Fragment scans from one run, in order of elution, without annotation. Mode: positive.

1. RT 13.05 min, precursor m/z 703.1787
679.460 <34>
621.416 <58>
563.371 <35>
505.336 <35>
503.320 <27>
447.292 <53>
438.285 <28>
389.260 <33>
365.136 <100>
311.291 <30>
233.174 <67>
175.132 <83>
157.119 <63>
117.088 <72>

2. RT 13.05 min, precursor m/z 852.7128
852.721 <37>
850.693 <12>
849.691 <5>
355.068 <5>
337.099 <4>
299.052 <4>
284.265 <27>
283.260 <100>
207.102 <5>
168.057 <6>
163.075 <12>
147.044 <4>
133.082 <13>
119.048 <7>

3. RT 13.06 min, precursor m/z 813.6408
813.639 <100>
811.855 <47>
811.657 <23>
811.611 <29>
811.350 <23>
810.595 <18>
531.415 <14>
351.223 <17>
349.249 <16>
337.106 <17>
284.264 <20>
283.261 <31>
187.146 <19>
115.072 <17>

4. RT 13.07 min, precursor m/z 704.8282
679.458 <17>
621.419 <19>
563.373 <20>
505.333 <25>
447.291 <18>
409.268 <11>
389.252 <17>
366.137 <18>
365.134 <100>
291.213 <14>
233.172 <31>
186.119 <18>
175.130 <18>
117.087 <30>

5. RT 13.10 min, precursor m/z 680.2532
367.140 <4>
366.135 <20>
365.134 <100>
338.105 <8>
337.102 <43>

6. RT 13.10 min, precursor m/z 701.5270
679.466 <36>
621.425 <42>
563.373 <50>
505.333 <46>
447.292 <51>
438.286 <31>
389.249 <40>
291.216 <33>
233.171 <100>
186.120 <43>
175.131 <92>
157.118 <36>
117.087 <68>
115.071 <44>

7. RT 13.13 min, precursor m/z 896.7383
896.735 <24>
894.700 <7>
893.712 <5>
551.364 <5>
415.332 <5>
366.144 <5>
307.201 <5>
284.266 <20>
283.259 <100>
271.262 <6>
183.211 <4>
177.109 <7>
159.115 <5>
133.083 <7>

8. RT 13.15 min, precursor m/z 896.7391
896.738 <44>
894.731 <5>
893.655 <6>
415.339 <7>
365.134 <10>
327.293 <4>
285.270 <5>
284.262 <12>
283.261 <100>
243.946 <5>
226.950 <5>
217.203 <4>
161.114 <6>
118.088 <7>

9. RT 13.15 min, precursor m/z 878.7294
878.733 <34>
876.711 <15>
875.713 <10>
430.912 <10>
397.328 <12>
365.122 <9>
338.113 <14>
337.101 <10>
310.282 <27>
309.277 <100>
286.851 <12>
226.945 <12>
158.966 <14>
99.042 <9>

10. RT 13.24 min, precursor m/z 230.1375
230.138 <28>
189.108 <12>
188.097 <13>
174.065 <10>
172.082 <14>
149.077 <63>
148.084 <72>
145.069 <12>
131.056 <15>
124.083 <92>
108.058 <31>
107.057 <100>
104.046 <13>
83.056 <15>

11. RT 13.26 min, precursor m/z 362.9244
333.119 <7>
319.163 <9>
317.151 <6>
280.158 <8>
276.127 <6>
227.141 <9>
163.085 <10>
163.070 <13>
149.058 <9>
118.097 <8>
106.035 <28>
105.030 <100>
104.051 <13>
90.972 <41>

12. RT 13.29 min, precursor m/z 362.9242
302.129 <6>
250.105 <6>
239.088 <6>
226.890 <7>
183.121 <7>
164.075 <18>
163.071 <72>
135.111 <7>
117.076 <5>
107.052 <6>
106.034 <13>
105.028 <100>

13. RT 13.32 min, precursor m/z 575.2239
491.113 <4>
436.784 <5>
366.137 <13>
365.135 <48>
344.101 <4>
339.113 <8>
339.077 <3>
338.105 <21>
337.102 <100>
324.869 <4>
263.121 <3>
261.107 <62>
232.905 <5>
90.974 <7>

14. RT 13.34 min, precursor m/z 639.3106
412.762 <5>
407.229 <6>
365.822 <7>
339.108 <5>
338.104 <12>
337.101 <100>
327.214 <6>
326.199 <20>
325.196 <91>
275.900 <10>
224.933 <11>
213.908 <5>
208.029 <5>
158.964 <6>

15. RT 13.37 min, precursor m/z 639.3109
491.474 <6>
473.861 <8>
473.781 <6>
434.781 <8>
430.882 <6>
376.810 <6>
365.136 <7>
338.103 <23>
337.104 <53>
336.933 <9>
326.199 <17>
325.197 <100>
220.934 <5>
161.035 <10>

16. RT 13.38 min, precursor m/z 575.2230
442.823 <4>
428.105 <4>
411.124 <4>
406.873 <4>
367.138 <5>
366.130 <10>
365.139 <36>
344.830 <4>
338.105 <21>
337.102 <100>
286.236 <3>
263.158 <6>
262.113 <8>
261.108 <39>

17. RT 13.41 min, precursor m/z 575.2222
427.103 <7>
421.857 <6>
410.128 <7>
399.076 <11>
366.138 <8>
365.132 <52>
340.881 <5>
338.109 <12>
337.101 <100>
261.109 <48>
238.877 <8>
234.966 <8>
233.075 <6>
228.915 <5>

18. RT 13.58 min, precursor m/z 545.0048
417.781 <7>
417.078 <14>
416.789 <6>
402.825 <7>
399.078 <20>
372.082 <11>
353.169 <8>
338.105 <14>
337.103 <100>
285.061 <10>
267.050 <8>
244.897 <6>
216.955 <7>
205.075 <6>

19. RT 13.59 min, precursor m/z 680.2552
367.146 <4>
366.136 <18>
365.134 <100>
338.108 <10>
337.104 <51>

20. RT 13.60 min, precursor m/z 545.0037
458.708 <5>
444.244 <6>
417.166 <6>
417.119 <6>
417.083 <12>
399.080 <26>
398.887 <5>
338.108 <24>
337.100 <100>
268.058 <5>
233.074 <9>
215.020 <8>
178.997 <9>
160.989 <5>

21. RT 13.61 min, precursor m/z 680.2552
366.139 <26>
365.134 <100>
338.102 <7>
337.102 <47>
243.099 <2>

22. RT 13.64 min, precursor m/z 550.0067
527.486 <13>
526.992 <20>
521.066 <7>
508.970 <9>
471.482 <8>
447.682 <7>
417.082 <7>
399.069 <9>
383.099 <10>
338.109 <33>
337.102 <100>
233.074 <28>
202.958 <7>
133.967 <8>

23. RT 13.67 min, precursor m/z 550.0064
526.989 <15>
525.085 <5>
508.987 <8>
497.839 <5>
470.983 <5>
457.819 <5>
339.109 <12>
338.112 <22>
337.104 <100>
311.868 <4>
233.073 <9>
151.978 <7>
133.965 <16>
115.957 <16>

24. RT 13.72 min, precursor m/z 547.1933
464.119 <5>
431.147 <6>
399.078 <18>
392.867 <5>
371.073 <7>
338.107 <15>
337.103 <100>
248.906 <5>
233.081 <6>
215.020 <5>
151.978 <5>
150.053 <6>
133.966 <5>
113.957 <5>

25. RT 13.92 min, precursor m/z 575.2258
549.856 <8>
389.848 <9>
366.145 <31>
365.133 <82>
345.017 <9>
338.103 <31>
337.105 <100>
312.834 <9>
310.991 <7>
291.121 <8>
267.049 <7>
261.105 <45>
228.167 <9>
209.034 <7>

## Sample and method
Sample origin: Homo sapiens
Acquired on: maXis
Study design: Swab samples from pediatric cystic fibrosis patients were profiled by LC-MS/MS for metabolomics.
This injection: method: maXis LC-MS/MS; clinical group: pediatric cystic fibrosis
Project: Pediatric CF samples
Tags: Cystic fibrosis, pediatric
